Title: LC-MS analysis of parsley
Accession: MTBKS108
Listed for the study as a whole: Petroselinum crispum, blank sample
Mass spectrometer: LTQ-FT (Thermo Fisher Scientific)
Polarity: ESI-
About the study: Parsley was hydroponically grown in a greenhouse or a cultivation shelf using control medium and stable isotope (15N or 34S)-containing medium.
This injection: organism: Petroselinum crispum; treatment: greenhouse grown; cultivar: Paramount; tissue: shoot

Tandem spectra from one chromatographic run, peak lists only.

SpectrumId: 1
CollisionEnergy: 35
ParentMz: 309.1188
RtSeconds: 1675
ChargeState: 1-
mz: [217.188,237.077,145.956,245.201,179.056,243.237,225.027,291.112,265.163,112.844,249.178,145.027,263.165,161.021,273.261,143.077,147.123,292.251,281.047]
intensity: [10000,7319,6313,4312,2360,1965,1277,1154,1014,917,868,865,852,644,635,561,356,321,312]

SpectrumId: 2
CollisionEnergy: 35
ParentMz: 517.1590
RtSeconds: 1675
mz: [499.149,323.223,481.247,355.233,419.119,463.189]
intensity: [10000,2012,910,525,397,320]

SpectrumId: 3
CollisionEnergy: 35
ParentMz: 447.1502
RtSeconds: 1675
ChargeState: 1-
mz: [429.111,293.059,353.156,233.173]
intensity: [10000,4102,455,307]

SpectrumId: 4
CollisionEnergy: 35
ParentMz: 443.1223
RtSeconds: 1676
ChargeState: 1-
mz: [425.150,251.068,174.980,407.196,157.051]
intensity: [10000,811,358,336,311]

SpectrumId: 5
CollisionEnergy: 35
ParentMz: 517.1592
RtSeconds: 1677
mz: [499.153,323.248,481.179,419.173,305.174]
intensity: [10000,1670,743,378,349]

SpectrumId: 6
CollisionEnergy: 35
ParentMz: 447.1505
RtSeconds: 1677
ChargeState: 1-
mz: [429.096,293.041,353.217]
intensity: [10000,4299,420]

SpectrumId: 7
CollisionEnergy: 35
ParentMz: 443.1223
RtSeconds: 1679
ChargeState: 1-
mz: [425.151,251.127]
intensity: [10000,839]

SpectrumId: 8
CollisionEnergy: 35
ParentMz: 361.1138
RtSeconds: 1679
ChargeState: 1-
mz: [314.997,270.986,346.149,297.149,179.051,343.121,142.941,160.926,198.119,183.117,155.069,181.166,344.742,130.860,299.114,112.869,168.822,119.042,129.056,317.164,213.106,232.012,253.135,184.058]
intensity: [10000,4529,4514,3037,2969,1936,1885,1625,1204,961,900,866,790,720,650,546,516,420,409,398,362,362,360,346]

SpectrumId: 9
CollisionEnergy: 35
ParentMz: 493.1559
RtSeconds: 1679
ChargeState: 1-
mz: [447.123,373.201,475.180,285.037,377.094,449.381,331.278,403.237,208.983,459.130,433.171,399.225,287.279,395.020,243.877,428.908,404.071,313.131,416.867,375.168,474.433,409.089,372.421,407.250,461.199,293.059,371.426,397.001,448.774,321.218,306.264,162.987,346.089,347.256,241.184,288.966]
intensity: [10000,9858,9194,6895,6431,5474,4355,3379,3367,3301,3162,3079,2778,2649,2394,2286,2251,2172,2104,2095,2074,2026,1953,1949,1796,1714,1650,1647,1416,1187,1057,976,971,966,964,961]

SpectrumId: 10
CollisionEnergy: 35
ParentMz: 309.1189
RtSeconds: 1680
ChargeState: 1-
mz: [237.132,217.193,146.039,245.221,178.987,243.095,263.018,225.029,145.100,143.071,160.943,291.093,265.141,181.140,119.070,100.966,281.105,277.244,273.121,249.089]
intensity: [10000,7920,5225,3960,2023,1637,1591,1395,823,721,648,605,586,410,387,374,369,356,346,309]

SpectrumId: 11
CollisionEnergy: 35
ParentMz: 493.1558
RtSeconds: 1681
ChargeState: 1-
mz: [475.218,373.165,285.105,447.164,448.984,403.221,372.138,457.255,377.051,331.175,379.294,371.066,299.824,165.100,197.083,264.920,462.891,445.416,217.159,435.070,147.088,387.267,351.122,421.490,309.839,429.695,281.087,409.423,473.052,397.179,423.156,254.055,441.216,172.211]
intensity: [10000,8047,6426,5586,5430,5176,3906,3887,3806,3804,2607,2020,1871,1827,1737,1643,1464,1390,1185,1095,1080,1071,1070,1014,955,899,842,842,726,613,576,555,554,441]

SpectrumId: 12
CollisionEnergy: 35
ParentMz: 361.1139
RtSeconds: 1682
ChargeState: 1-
mz: [315.083,346.188,343.163,297.105,271.206,178.998,169.108,317.200,160.906,113.011,180.966,182.822,143.056,258.844,301.155,118.907,154.076,198.992,273.162,148.976]
intensity: [10000,6782,3884,3308,2091,1899,1858,1511,1199,967,665,650,587,577,566,536,503,479,474,431]

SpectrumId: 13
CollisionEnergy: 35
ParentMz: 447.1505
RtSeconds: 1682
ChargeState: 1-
mz: [430.131,294.186,293.068]
intensity: [10000,2444,1820]

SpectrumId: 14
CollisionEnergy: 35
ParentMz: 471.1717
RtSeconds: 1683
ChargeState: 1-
mz: [367.167,411.244,453.294,353.177,295.054,413.383,157.079,425.207,452.680,175.064,379.289,160.940,339.248,395.385,245.290,391.400,427.114,342.145,348.153,430.265,426.364,407.232,409.346,177.225,249.315,315.159,201.063,309.245,209.058,323.192,337.179,199.202,242.165,213.087,405.269,158.916]
intensity: [10000,8120,6177,4629,4089,2338,2043,1953,1838,1660,1299,1140,1089,897,888,840,840,807,795,629,618,575,575,533,519,503,462,457,421,381,361,338,324,323,320,320]

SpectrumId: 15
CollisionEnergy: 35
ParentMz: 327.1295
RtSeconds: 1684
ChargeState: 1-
mz: [164.996,281.067,309.118,282.986,205.129,215.217,207.047,246.999,162.983,311.294,312.151,267.062,299.169,161.047,253.219,225.166,285.080,222.869,188.981,284.167,234.803,149.961,310.228,236.764,124.125,177.214]
intensity: [10000,9863,2461,2280,980,864,801,700,699,659,652,636,606,531,512,495,484,470,465,447,374,373,360,327,327,326]

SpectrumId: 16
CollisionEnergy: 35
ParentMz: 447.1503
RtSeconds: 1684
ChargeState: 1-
mz: [430.166,294.221,293.149,429.264]
intensity: [10000,2825,2327,768]

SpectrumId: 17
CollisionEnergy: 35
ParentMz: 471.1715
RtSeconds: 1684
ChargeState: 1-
mz: [453.203,411.144,295.152,367.306,175.057,161.085,157.040,426.932,425.012,353.345,259.242,339.139,308.171,309.125,254.089,138.979,395.150,381.954,391.160,365.196,413.183,322.977,405.440,277.137,407.723,185.234,435.287,429.139,155.923,199.072,362.165,257.005,383.399,239.094,356.355,286.247]
intensity: [10000,9473,5029,4080,3906,3438,2256,1610,1512,1456,1254,1213,985,936,899,884,816,811,770,667,642,623,608,561,539,523,512,498,494,457,450,435,424,419,397,396]

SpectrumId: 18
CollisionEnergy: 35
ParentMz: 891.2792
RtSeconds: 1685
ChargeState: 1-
mz: [443.342,847.144,873.104,760.281,755.361,831.161,541.858,663.342,711.105,622.670,861.422,744.851,517.121,873.780,843.681,555.121,834.149,778.387,787.217]
intensity: [10000,5225,4861,3528,3447,2964,2216,2003,1987,1910,1533,1447,1213,1213,1136,1052,981,903,900]

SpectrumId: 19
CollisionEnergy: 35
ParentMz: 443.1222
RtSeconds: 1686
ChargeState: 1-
mz: [426.154,425.246,357.181,251.045,252.109,175.048,157.119,408.206,407.150]
intensity: [10000,8667,1230,1149,787,515,514,370,312]

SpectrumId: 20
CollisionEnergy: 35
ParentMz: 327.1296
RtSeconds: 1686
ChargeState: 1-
mz: [165.041,281.144,309.072,283.064,161.013,163.037,284.116,291.221,295.103,146.145,151.114,145.143,239.979,285.357,96.932,310.232,179.111,267.314]
intensity: [10000,5591,2646,1616,1296,1176,912,618,608,520,519,485,424,410,410,331,313,313]

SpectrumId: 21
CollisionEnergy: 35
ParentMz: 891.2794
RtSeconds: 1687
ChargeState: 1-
mz: [443.242,876.047,808.488,571.368,563.023,363.820,506.752,792.991,872.331,761.951,724.069,872.998,542.189,478.326]
intensity: [10000,8872,3772,3750,3218,3208,3076,2825,2546,2249,2012,1840,1718,1581]

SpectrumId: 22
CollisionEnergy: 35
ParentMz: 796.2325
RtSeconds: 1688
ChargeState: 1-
mz: [447.271,429.114,347.948,293.147,777.927]
intensity: [10000,1425,942,339,324]

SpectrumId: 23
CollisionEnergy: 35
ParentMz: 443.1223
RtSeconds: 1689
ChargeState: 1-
mz: [425.225,426.176,251.094,357.221,252.094,174.973,157.075,407.250,363.177]
intensity: [10000,7163,947,776,478,432,425,319,313]

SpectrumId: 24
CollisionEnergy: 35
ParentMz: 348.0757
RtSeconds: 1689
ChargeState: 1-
mz: [167.950,178.956,123.983,301.200,118.971,160.977,143.095,113.092,296.035,314.245,130.827,302.115,330.244,329.075,125.037,304.059]
intensity: [10000,4189,3972,1859,1246,1105,1023,994,901,890,791,784,634,385,360,307]

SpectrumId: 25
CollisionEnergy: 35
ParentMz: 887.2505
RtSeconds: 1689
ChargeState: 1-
mz: [444.233,443.181,774.658,744.520,425.322,757.295,851.462,824.513,463.127,852.527]
intensity: [10000,9175,7095,6108,4307,3323,2717,2133,2004,1405]

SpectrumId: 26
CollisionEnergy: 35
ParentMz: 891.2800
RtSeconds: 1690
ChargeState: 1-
mz: [874.093,444.066,708.986,832.566,443.370,527.208,306.217,712.503,674.054,448.157,861.333,848.638]
intensity: [10000,3872,3022,2482,2412,1726,1544,1385,1190,1102,1017,836]

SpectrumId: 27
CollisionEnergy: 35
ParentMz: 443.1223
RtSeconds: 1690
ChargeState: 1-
mz: [426.230,427.181,357.217,251.159,253.144,252.095,157.020,358.263,408.199,175.123]
intensity: [10000,9126,697,681,645,561,522,510,341,334]

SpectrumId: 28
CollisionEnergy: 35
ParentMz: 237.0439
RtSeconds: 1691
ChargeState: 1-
mz: [137.043,221.032,219.121]
intensity: [10000,631,442]

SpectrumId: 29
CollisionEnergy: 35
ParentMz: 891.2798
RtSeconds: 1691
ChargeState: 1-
mz: [443.292,874.105,856.075,329.168,494.300,807.398,718.094,444.226,367.210,389.986,628.180,682.430,430.226,848.089,773.769]
intensity: [10000,5474,4148,4116,3167,2827,2292,2255,1871,1473,1339,1134,928,793,520]

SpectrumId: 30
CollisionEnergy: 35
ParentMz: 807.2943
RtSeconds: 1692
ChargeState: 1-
mz: [766.310,765.414,629.133,443.222,602.981,692.472,496.932,444.999,705.170,574.452,788.542,568.904,678.419,613.583,511.462,437.453,533.019,727.487,789.250,631.315,677.031,529.265,359.179,645.152,570.258,607.002,527.126]
intensity: [10000,7344,6050,4907,4873,3994,3855,3223,3145,2922,2808,2666,2430,1838,1832,1638,1637,1558,1456,1371,1333,1246,1147,888,851,850,654]

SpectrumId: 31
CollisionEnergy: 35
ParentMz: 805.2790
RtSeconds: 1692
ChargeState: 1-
mz: [787.310,538.578,519.194,715.094,549.030,625.162,543.713,525.341,761.412,443.347,708.532,479.231,757.966,685.295,703.343]
intensity: [10000,3596,2252,2179,2102,1949,1780,1549,1538,1232,1155,994,974,834,758]

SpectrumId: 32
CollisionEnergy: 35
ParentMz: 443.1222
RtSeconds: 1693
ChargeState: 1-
mz: [426.154,427.187,357.138,252.164,251.096,358.204,408.107,253.086,157.017,174.976]
intensity: [10000,7124,911,520,484,442,412,396,380,332]

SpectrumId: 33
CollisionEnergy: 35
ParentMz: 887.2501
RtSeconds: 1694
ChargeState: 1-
mz: [443.100,869.306,839.433,711.323,851.493,617.083,857.193,782.946,446.926,374.291,627.418,766.350,809.393,461.157,669.407,649.121,867.946,725.329,767.058,641.045,449.440,497.392]
intensity: [10000,3030,1876,1852,1334,1094,1047,944,911,909,889,845,838,816,739,601,533,533,465,429,397,329]

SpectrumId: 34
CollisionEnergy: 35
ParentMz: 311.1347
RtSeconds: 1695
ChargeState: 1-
mz: [265.193]
intensity: [10000]

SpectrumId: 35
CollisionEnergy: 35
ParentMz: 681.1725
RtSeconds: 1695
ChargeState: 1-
mz: [442.985,663.114,637.036,433.063,583.393,373.995,463.404,465.132,485.530,515.307,501.191,662.290,638.169,567.377,339.381,389.997,441.092,499.287,597.206,475.036,605.120,559.201,536.369,376.002,401.854,447.252,570.326,303.721,448.311,645.339,560.437,635.027,226.003,256.043,646.950,500.473]
intensity: [10000,3997,3450,2893,2751,2705,2124,1942,1797,1763,1727,1687,1536,1489,1483,1235,1106,1016,1016,1016,974,931,931,890,888,845,844,844,809,802,799,797,759,709,623,584]

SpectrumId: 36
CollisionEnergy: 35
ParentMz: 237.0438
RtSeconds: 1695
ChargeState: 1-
mz: [136.938,221.045,219.051,74.975]
intensity: [10000,624,429,327]

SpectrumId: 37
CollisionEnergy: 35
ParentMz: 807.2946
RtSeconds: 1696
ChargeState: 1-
mz: [765.299,747.038,407.344,705.324,572.126,589.230,777.354,643.192,688.939,569.132,720.310,534.075,336.118,495.120,325.147,305.002,587.386,343.917,655.190,666.785,769.353,661.379,691.680,762.395,687.334,547.242,324.141,467.311,389.050,788.759,645.205,601.479,723.194,309.024,592.202]
intensity: [10000,3755,2206,1803,1599,1545,1495,1490,1348,1335,1316,1296,1243,1209,1064,1063,1063,1061,812,773,740,703,633,583,570,561,499,489,453,453,452,417,416,381,380]

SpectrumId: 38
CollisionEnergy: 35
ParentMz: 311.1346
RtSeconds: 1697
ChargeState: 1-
mz: [265.175]
intensity: [10000]

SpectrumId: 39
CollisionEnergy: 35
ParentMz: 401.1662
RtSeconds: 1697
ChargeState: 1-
mz: [355.202,265.106,324.952,383.032,239.144]
intensity: [10000,4954,4954,655,328]

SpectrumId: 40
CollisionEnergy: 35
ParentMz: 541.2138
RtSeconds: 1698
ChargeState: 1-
mz: [495.232,523.334,451.083]
intensity: [10000,697,335]
